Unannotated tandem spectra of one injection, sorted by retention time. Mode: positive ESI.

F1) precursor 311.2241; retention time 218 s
{"peak_list": [[171.111, 64], [207.105, 77], [249.142, 59], [273.162, 64], [275.198, 95], [293.157, 63], [293.211, 81], [295.146, 69], [295.194, 73], [309.157, 100]]}

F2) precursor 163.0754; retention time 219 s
{"peak_list": [[89.028, 12], [101.094, 24], [102.027, 18], [105.033, 46], [107.072, 14], [131.050, 11], [145.014, 15], [160.077, 4], [163.073, 100]]}

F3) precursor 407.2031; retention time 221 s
{"peak_list": [[249.120, 12], [251.088, 10], [251.126, 33], [252.118, 12], [329.248, 9], [388.201, 9], [405.159, 15], [405.192, 19], [405.233, 10], [407.203, 100]]}

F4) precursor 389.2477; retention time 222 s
{"peak_list": [[167.070, 13], [227.130, 16], [263.131, 7], [319.097, 8], [338.113, 8], [340.115, 8], [357.115, 7], [373.189, 15], [387.236, 8], [389.251, 100]]}

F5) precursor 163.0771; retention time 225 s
{"peak_list": [[102.092, 8], [105.035, 28], [106.029, 18], [107.064, 4], [163.077, 100]]}

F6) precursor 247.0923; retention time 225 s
{"peak_list": [[124.063, 13], [124.093, 12], [167.032, 13], [169.127, 22], [195.032, 20], [201.112, 12], [208.989, 17], [229.144, 15], [245.137, 15], [247.089, 100]]}

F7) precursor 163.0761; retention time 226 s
{"peak_list": [[105.031, 100], [107.070, 55]]}

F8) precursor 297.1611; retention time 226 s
{"peak_list": [[105.066, 25], [147.093, 25], [172.137, 25], [185.107, 20], [209.120, 27], [215.020, 26], [257.248, 23], [279.179, 25], [295.150, 20], [297.164, 100]]}

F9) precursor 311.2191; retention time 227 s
{"peak_list": [[125.099, 38], [165.125, 45], [193.163, 32], [211.176, 82], [271.131, 29], [275.206, 90], [293.165, 30], [293.210, 100], [294.212, 30], [309.180, 40]]}

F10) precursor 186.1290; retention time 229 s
{"peak_list": [[128.090, 36], [130.117, 57], [146.096, 22], [163.118, 100], [167.104, 58], [167.144, 33], [181.952, 78]]}

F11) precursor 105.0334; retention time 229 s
{"peak_list": [[103.055, 10], [105.036, 100]]}

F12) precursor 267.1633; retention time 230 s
{"peak_list": [[99.048, 7], [105.073, 12], [127.114, 5], [127.902, 6], [149.085, 5], [205.081, 5], [229.004, 5], [240.073, 5], [249.152, 5], [267.164, 100]]}

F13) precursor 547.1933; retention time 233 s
{"peak_list": [[233.078, 16], [335.179, 5], [337.104, 100], [338.109, 24]]}

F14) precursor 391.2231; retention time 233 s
{"peak_list": [[125.099, 29], [175.099, 25], [203.131, 48], [213.125, 29], [227.122, 40], [231.119, 42], [245.134, 44], [355.213, 32], [373.219, 100], [389.189, 81]]}

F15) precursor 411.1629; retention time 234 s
{"peak_list": [[180.102, 5], [231.098, 5], [232.086, 5], [251.130, 5], [291.119, 10], [351.135, 17], [409.177, 5], [409.214, 19], [409.260, 7], [411.162, 100]]}

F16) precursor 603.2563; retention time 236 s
{"peak_list": [[261.110, 17], [262.117, 3], [365.068, 6], [365.134, 100], [365.194, 5], [366.136, 25], [367.141, 4]]}

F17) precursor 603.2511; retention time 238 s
{"peak_list": [[105.033, 3], [261.057, 7], [261.108, 27], [289.138, 5], [365.030, 5], [365.131, 100], [365.198, 4], [366.097, 5], [366.140, 27], [367.187, 7]]}

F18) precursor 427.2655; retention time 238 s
{"peak_list": [[221.117, 4], [222.120, 5], [243.217, 4], [261.109, 5], [309.112, 4], [319.242, 4], [394.192, 4], [425.211, 9], [425.257, 6], [427.262, 100]]}

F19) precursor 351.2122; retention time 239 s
{"peak_list": [[99.046, 7], [105.037, 6], [134.104, 7], [181.098, 6], [205.129, 10], [227.952, 6], [244.122, 7], [277.098, 7], [349.194, 42], [351.210, 100]]}

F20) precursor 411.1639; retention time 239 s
{"peak_list": [[209.122, 8], [291.115, 18], [351.125, 15], [377.236, 12], [391.207, 8], [393.257, 12], [409.201, 17], [409.221, 19], [409.251, 21], [411.161, 100]]}

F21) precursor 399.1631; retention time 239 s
{"peak_list": [[149.044, 48], [149.061, 95], [185.096, 41], [189.079, 43], [193.094, 42], [195.104, 41], [228.197, 66], [291.190, 44], [293.163, 36], [397.175, 100]]}

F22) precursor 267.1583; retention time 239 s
{"peak_list": [[105.036, 84], [127.118, 100], [139.097, 86], [155.113, 80], [160.981, 72], [189.165, 76], [245.105, 89], [251.215, 82], [253.015, 86], [265.134, 80]]}

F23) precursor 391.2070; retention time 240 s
{"peak_list": [[133.090, 6], [177.138, 6], [209.081, 8], [251.101, 8], [261.115, 8], [337.104, 7], [371.185, 7], [389.198, 17], [389.241, 8], [391.210, 100]]}

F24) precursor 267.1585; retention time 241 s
{"peak_list": [[105.018, 44], [105.035, 100], [137.062, 35], [149.078, 28], [163.072, 83], [169.071, 34], [195.069, 33], [212.992, 30], [249.113, 35], [251.159, 43]]}

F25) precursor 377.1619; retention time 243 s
{"peak_list": [[149.061, 47], [160.969, 44], [179.004, 41], [215.026, 62], [256.167, 35], [258.082, 100], [258.105, 64], [295.094, 55], [313.093, 35], [375.166, 48]]}

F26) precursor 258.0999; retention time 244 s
{"peak_list": [[105.034, 28], [117.092, 22], [160.981, 35], [163.065, 20], [165.087, 18], [179.005, 68], [197.012, 62], [215.026, 100], [240.123, 24], [241.189, 18]]}

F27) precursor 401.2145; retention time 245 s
{"peak_list": [[157.079, 14], [163.078, 13], [189.114, 43], [215.095, 12], [227.127, 15], [258.102, 14], [287.160, 15], [399.200, 16], [399.264, 15], [401.213, 100]]}

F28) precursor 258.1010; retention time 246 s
{"peak_list": [[105.033, 46], [160.990, 52], [163.072, 50], [164.084, 40], [179.002, 24], [191.058, 22], [197.012, 61], [215.022, 100], [240.129, 23], [240.188, 25]]}

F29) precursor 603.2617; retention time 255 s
{"peak_list": [[99.047, 4], [259.090, 18], [261.067, 4], [261.107, 30], [265.107, 5], [365.058, 4], [365.135, 100], [366.141, 21], [367.137, 6], [367.219, 4]]}

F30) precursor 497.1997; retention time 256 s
{"peak_list": [[259.094, 100], [260.096, 23], [261.110, 50], [262.115, 6], [317.128, 4], [497.203, 23]]}

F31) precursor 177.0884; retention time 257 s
{"peak_list": [[105.032, 9], [173.012, 5], [177.086, 100]]}

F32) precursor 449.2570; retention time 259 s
{"peak_list": [[189.104, 20], [227.122, 28], [234.184, 19], [245.133, 60], [397.210, 26], [415.162, 21], [415.235, 100], [447.186, 27], [447.247, 38], [449.263, 55]]}

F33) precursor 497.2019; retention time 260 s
{"peak_list": [[259.097, 14], [261.109, 100], [262.105, 11], [317.135, 21], [377.163, 10], [437.175, 14], [457.205, 13], [495.194, 16], [495.321, 10], [497.198, 76]]}

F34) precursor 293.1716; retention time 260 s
{"peak_list": [[100.037, 41], [105.038, 37], [105.059, 48], [123.047, 100], [191.141, 46], [217.165, 52], [235.120, 40], [251.094, 37], [255.179, 62], [274.166, 42]]}

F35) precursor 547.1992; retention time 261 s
{"peak_list": [[211.089, 4], [233.078, 16], [234.084, 7], [261.112, 18], [307.156, 4], [307.189, 5], [309.158, 4], [337.102, 100], [338.110, 35], [545.238, 6]]}

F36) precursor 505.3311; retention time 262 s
{"peak_list": [[154.106, 3], [227.128, 4], [245.105, 3], [261.114, 3], [267.157, 8], [312.195, 3], [489.297, 3], [503.233, 5], [503.299, 7], [505.334, 100]]}

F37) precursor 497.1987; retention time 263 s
{"peak_list": [[175.107, 6], [261.107, 100], [262.090, 6], [295.159, 7], [337.106, 9], [437.184, 17], [495.234, 9], [495.263, 12], [495.316, 6], [497.201, 88]]}

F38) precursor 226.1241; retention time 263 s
{"peak_list": [[105.035, 100], [105.075, 37], [109.098, 14], [121.089, 9], [161.128, 9], [185.042, 11], [191.140, 14], [207.107, 10], [207.134, 17], [209.157, 27]]}

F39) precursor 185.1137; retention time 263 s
{"peak_list": [[97.103, 14], [121.065, 12], [135.112, 11], [139.075, 15], [141.958, 14], [156.027, 12], [165.089, 14], [167.091, 11], [181.045, 11], [185.113, 100]]}

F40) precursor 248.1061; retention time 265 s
{"peak_list": [[91.056, 89], [105.071, 89], [115.113, 74], [124.084, 100], [125.094, 42], [159.078, 74], [173.154, 88], [197.019, 45], [215.017, 64], [231.130, 74]]}

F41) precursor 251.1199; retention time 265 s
{"peak_list": [[105.071, 7], [110.062, 3], [122.114, 4], [147.020, 3], [147.052, 8], [175.110, 4], [211.168, 3], [215.054, 4], [229.117, 5], [251.119, 100]]}

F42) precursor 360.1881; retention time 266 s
{"peak_list": [[107.089, 13], [149.063, 12], [163.073, 100], [164.080, 28], [173.113, 15], [175.073, 13], [210.134, 21], [213.106, 15], [228.130, 15], [239.132, 12]]}

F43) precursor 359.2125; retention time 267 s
{"peak_list": [[105.034, 20], [127.111, 12], [163.078, 100], [183.104, 11], [339.218, 11], [341.205, 11], [357.174, 12], [357.206, 14], [357.268, 15], [359.216, 48]]}

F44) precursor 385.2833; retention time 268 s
{"peak_list": [[106.071, 3], [193.135, 2], [261.144, 2], [297.197, 2], [349.235, 3], [367.244, 4], [370.211, 2], [383.201, 5], [383.264, 3], [385.284, 100]]}

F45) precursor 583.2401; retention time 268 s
{"peak_list": [[201.126, 8], [261.117, 8], [283.125, 8], [343.156, 8], [463.193, 22], [523.182, 14], [523.216, 21], [524.211, 6], [580.348, 7], [583.239, 100]]}

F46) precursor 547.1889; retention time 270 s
{"peak_list": [[223.096, 5], [233.084, 27], [238.111, 4], [307.134, 5], [309.166, 6], [337.104, 100], [338.109, 27], [383.192, 4], [544.235, 4], [545.288, 6]]}

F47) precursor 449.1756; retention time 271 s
{"peak_list": [[163.068, 5], [227.127, 5], [233.085, 8], [241.148, 6], [259.120, 6], [259.154, 13], [333.098, 8], [447.203, 7], [447.234, 9], [449.178, 100]]}

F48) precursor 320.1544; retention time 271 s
{"peak_list": [[93.071, 69], [105.069, 99], [157.105, 96], [171.096, 69], [193.097, 68], [201.127, 100], [238.963, 75], [241.105, 100], [284.099, 80], [300.259, 93]]}

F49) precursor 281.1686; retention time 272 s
{"peak_list": [[95.086, 15], [107.039, 16], [107.085, 16], [109.089, 14], [193.117, 14], [204.042, 14], [241.041, 14], [247.216, 19], [263.174, 17], [281.171, 100]]}

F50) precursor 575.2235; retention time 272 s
{"peak_list": [[245.136, 4], [261.107, 47], [262.112, 7], [335.188, 8], [337.104, 100], [338.072, 6], [338.109, 17], [365.131, 32], [366.118, 6], [366.145, 9]]}

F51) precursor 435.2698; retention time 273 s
{"peak_list": [[203.110, 6], [221.079, 6], [227.167, 7], [233.044, 10], [305.137, 8], [415.169, 7], [433.167, 13], [433.212, 30], [433.245, 22], [435.268, 100]]}

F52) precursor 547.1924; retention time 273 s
{"peak_list": [[213.150, 5], [233.075, 13], [261.108, 9], [309.104, 5], [309.203, 6], [337.036, 5], [337.103, 100], [338.069, 11], [338.104, 15], [545.267, 5]]}

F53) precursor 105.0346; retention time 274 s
{"peak_list": [[95.048, 12], [105.034, 100]]}

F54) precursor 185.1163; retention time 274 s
{"peak_list": [[89.042, 7], [105.073, 9], [125.053, 9], [127.115, 15], [144.125, 11], [145.115, 4], [145.131, 5], [157.012, 7], [167.139, 8], [185.114, 100]]}

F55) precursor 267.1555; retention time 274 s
{"peak_list": [[109.094, 10], [147.122, 10], [151.153, 10], [164.150, 10], [249.157, 13], [249.212, 11], [251.193, 49], [265.126, 13], [265.245, 10], [267.156, 100]]}

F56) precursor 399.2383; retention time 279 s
{"peak_list": [[105.069, 100], [171.176, 58], [200.195, 72], [227.123, 86], [234.179, 74], [243.163, 59], [246.770, 61], [258.223, 58], [281.191, 62], [397.215, 95]]}

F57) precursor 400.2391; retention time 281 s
{"peak_list": [[105.069, 73], [214.208, 50], [215.218, 23], [230.117, 18], [311.202, 18], [345.209, 18], [383.244, 18], [383.291, 18], [398.288, 44], [400.238, 100]]}

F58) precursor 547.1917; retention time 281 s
{"peak_list": [[233.079, 19], [261.100, 6], [335.183, 11], [337.104, 100], [337.195, 4], [338.109, 13], [339.112, 5], [545.277, 8]]}

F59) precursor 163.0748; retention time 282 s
{"peak_list": [[89.050, 13], [105.019, 28], [105.038, 20], [106.042, 16], [163.071, 100]]}

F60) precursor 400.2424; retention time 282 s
{"peak_list": [[105.070, 34], [161.099, 32], [207.103, 21], [211.127, 23], [214.217, 73], [272.221, 21], [286.230, 34], [295.239, 30], [381.259, 23], [400.243, 100]]}

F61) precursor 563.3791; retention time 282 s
{"peak_list": [[227.126, 5], [261.113, 8], [323.183, 9], [337.114, 7], [353.096, 18], [365.128, 5], [387.200, 7], [543.276, 5], [561.323, 14], [563.374, 100]]}

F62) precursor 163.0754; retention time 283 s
{"peak_list": [[105.034, 24], [163.076, 100]]}

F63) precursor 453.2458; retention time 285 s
{"peak_list": [[89.028, 6], [167.114, 7], [173.094, 7], [187.115, 8], [227.133, 9], [233.082, 10], [265.148, 7], [451.212, 23], [451.251, 19], [453.246, 100]]}

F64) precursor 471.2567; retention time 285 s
{"peak_list": [[227.129, 65], [233.075, 37], [245.141, 37], [261.109, 100], [262.113, 33], [453.255, 37], [454.255, 18], [469.118, 15], [469.158, 21], [469.225, 14]]}

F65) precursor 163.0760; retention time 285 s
{"peak_list": [[101.093, 33], [105.032, 100], [134.938, 22], [145.118, 24]]}

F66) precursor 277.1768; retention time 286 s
{"peak_list": [[95.087, 8], [99.084, 5], [117.072, 7], [119.088, 5], [141.114, 5], [143.109, 5], [258.226, 5], [259.155, 5], [261.185, 7], [277.173, 100]]}

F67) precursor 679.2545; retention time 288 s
{"peak_list": [[337.105, 69], [338.106, 12], [363.178, 4], [365.134, 100], [365.188, 4], [366.133, 15], [367.142, 4], [677.384, 3], [677.432, 5]]}

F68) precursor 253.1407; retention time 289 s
{"peak_list": [[81.072, 25], [105.035, 100], [111.111, 24], [199.147, 22], [206.165, 33], [218.200, 36], [224.166, 28], [224.218, 20], [226.120, 22], [235.175, 24]]}

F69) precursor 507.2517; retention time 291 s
{"peak_list": [[136.063, 5], [233.053, 5], [261.027, 6], [261.108, 100], [262.083, 4], [262.114, 10], [265.138, 6], [269.138, 10], [504.265, 5], [505.279, 15]]}

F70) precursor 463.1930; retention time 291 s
{"peak_list": [[233.087, 9], [243.065, 6], [243.086, 7], [244.089, 6], [249.148, 6], [261.104, 9], [341.152, 14], [461.195, 8], [461.238, 9], [463.196, 100]]}

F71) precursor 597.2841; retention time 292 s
{"peak_list": [[211.093, 7], [337.111, 6], [409.143, 4], [409.183, 11], [423.198, 9], [424.184, 4], [437.207, 6], [595.301, 7], [595.357, 7], [597.280, 100]]}

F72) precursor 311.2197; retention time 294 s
{"peak_list": [[111.083, 40], [139.105, 34], [163.112, 57], [271.166, 42], [275.214, 45], [291.199, 44], [293.209, 54], [295.192, 40], [309.210, 52], [311.217, 100]]}

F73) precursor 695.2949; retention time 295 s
{"peak_list": [[253.154, 75], [351.187, 42], [351.222, 59], [365.121, 64], [365.138, 55], [379.199, 50], [379.221, 46], [382.244, 41], [455.219, 44], [635.264, 100]]}

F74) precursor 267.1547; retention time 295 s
{"peak_list": [[97.067, 8], [105.037, 22], [123.120, 9], [163.059, 16], [195.104, 10], [220.159, 12], [233.182, 11], [251.172, 13], [251.209, 10], [267.156, 100]]}

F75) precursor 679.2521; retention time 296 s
{"peak_list": [[337.106, 48], [338.113, 5], [365.138, 100], [366.140, 17], [367.150, 5], [367.183, 3]]}

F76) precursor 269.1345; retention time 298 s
{"peak_list": [[99.045, 31], [109.101, 19], [132.088, 21], [151.114, 18], [193.206, 17], [223.178, 18], [251.202, 17], [253.178, 28], [267.151, 40], [269.137, 100]]}

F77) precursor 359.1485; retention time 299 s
{"peak_list": [[91.040, 92], [106.031, 78], [107.064, 80], [163.074, 100], [202.149, 87], [244.072, 83], [289.103, 77], [339.212, 78], [340.192, 100], [341.192, 87]]}

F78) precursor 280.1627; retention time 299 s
{"peak_list": [[101.067, 70], [109.101, 79], [125.133, 90], [163.072, 94], [182.072, 77], [183.120, 68], [185.155, 83], [197.009, 87], [233.231, 100], [261.213, 100]]}

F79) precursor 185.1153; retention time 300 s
{"peak_list": [[95.078, 12], [125.083, 13], [139.056, 11], [166.092, 10], [167.110, 19], [185.112, 100]]}

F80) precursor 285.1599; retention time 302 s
{"peak_list": [[112.053, 18], [143.070, 16], [149.062, 28], [163.081, 45], [251.118, 33], [266.257, 22], [267.201, 40], [283.143, 26], [283.187, 24], [285.159, 100]]}

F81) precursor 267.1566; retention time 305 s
{"peak_list": [[95.084, 78], [97.069, 69], [105.036, 87], [109.102, 69], [167.157, 71], [181.159, 97], [239.151, 100], [249.124, 79], [250.219, 71], [265.180, 100]]}

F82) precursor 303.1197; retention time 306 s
{"peak_list": [[105.064, 8], [111.122, 10], [205.088, 8], [205.170, 8], [207.009, 10], [215.024, 9], [250.195, 8], [256.180, 7], [275.136, 10], [303.119, 100]]}

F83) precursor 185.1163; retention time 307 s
{"peak_list": [[85.099, 7], [107.089, 8], [121.100, 5], [127.153, 3], [135.943, 6], [158.152, 7], [161.129, 9], [185.114, 100]]}

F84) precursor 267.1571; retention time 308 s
{"peak_list": [[99.079, 8], [101.024, 5], [109.104, 7], [115.078, 4], [207.097, 4], [209.073, 5], [217.053, 5], [249.157, 13], [250.219, 5], [267.154, 100]]}

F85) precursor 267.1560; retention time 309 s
{"peak_list": [[99.083, 6], [107.093, 7], [125.099, 7], [153.043, 5], [160.996, 7], [165.084, 7], [173.137, 7], [233.154, 5], [249.138, 5], [267.154, 100]]}

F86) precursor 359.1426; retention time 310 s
{"peak_list": [[137.064, 23], [163.076, 100], [179.073, 44], [192.076, 32], [221.137, 22], [277.215, 28], [341.223, 22], [343.191, 24], [357.230, 29], [357.299, 22]]}

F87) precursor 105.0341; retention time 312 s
{"peak_list": [[104.057, 29], [104.996, 18], [105.034, 100], [105.074, 38]]}

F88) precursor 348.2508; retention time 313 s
{"peak_list": [[105.069, 59], [113.066, 17], [113.129, 21], [151.090, 22], [203.118, 18], [204.140, 19], [248.210, 19], [275.200, 17], [329.258, 19], [348.249, 100]]}

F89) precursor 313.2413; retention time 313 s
{"peak_list": [[97.104, 8], [105.037, 5], [149.061, 100], [209.195, 6], [277.199, 6], [277.221, 9], [279.229, 7], [295.224, 24], [296.228, 12], [311.233, 5]]}

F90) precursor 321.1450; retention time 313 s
{"peak_list": [[95.046, 39], [97.091, 39], [105.071, 37], [127.111, 37], [171.106, 35], [190.114, 37], [205.164, 38], [245.074, 100], [263.078, 53], [319.186, 50]]}

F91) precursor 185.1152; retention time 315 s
{"peak_list": [[99.080, 6], [109.068, 6], [110.877, 3], [164.132, 9], [167.106, 9], [168.113, 10], [185.113, 100]]}

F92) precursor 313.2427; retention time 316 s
{"peak_list": [[105.032, 6], [149.063, 100], [171.124, 5], [179.144, 7], [180.149, 5], [277.218, 19], [279.226, 7], [293.210, 6], [295.228, 82], [296.223, 13]]}

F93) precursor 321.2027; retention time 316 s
{"peak_list": [[115.055, 6], [119.090, 6], [165.098, 6], [176.078, 12], [181.138, 6], [259.164, 9], [261.149, 8], [285.220, 6], [301.201, 7], [321.205, 100]]}

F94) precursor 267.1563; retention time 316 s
{"peak_list": [[107.091, 8], [167.101, 9], [173.115, 9], [181.089, 9], [182.176, 8], [188.149, 8], [197.039, 8], [207.152, 9], [248.218, 9], [267.154, 100]]}

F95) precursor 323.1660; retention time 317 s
{"peak_list": [[93.075, 17], [139.082, 17], [160.962, 16], [176.080, 22], [186.099, 17], [259.171, 18], [305.123, 19], [321.107, 81], [321.204, 33], [323.167, 100]]}

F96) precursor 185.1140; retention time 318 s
{"peak_list": [[104.060, 7], [105.032, 6], [144.148, 8], [169.087, 7], [185.114, 100]]}

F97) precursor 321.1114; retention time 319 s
{"peak_list": [[107.083, 17], [111.030, 20], [122.085, 18], [198.065, 21], [199.130, 24], [281.258, 20], [281.871, 19], [319.192, 27], [319.264, 33], [321.111, 100]]}

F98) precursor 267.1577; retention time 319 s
{"peak_list": [[105.073, 9], [106.074, 13], [107.054, 10], [151.103, 8], [161.001, 12], [179.133, 11], [245.061, 9], [249.142, 9], [251.165, 13], [267.156, 100]]}

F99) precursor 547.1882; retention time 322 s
{"peak_list": [[233.076, 15], [335.217, 6], [337.104, 100], [338.109, 15], [339.114, 5], [545.344, 6]]}

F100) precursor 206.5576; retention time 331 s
{"peak_list": [[105.035, 100], [160.966, 14], [160.984, 18], [161.978, 10], [173.836, 6], [197.010, 23]]}

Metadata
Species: Homo sapiens
Mass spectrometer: maXis
Run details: clinical group: deceased; treatment: decomposition of donor body outdoors; material: skin swab; extract: 80% methanol; method: reverse phase C18, positive ESI, maXis II
Study: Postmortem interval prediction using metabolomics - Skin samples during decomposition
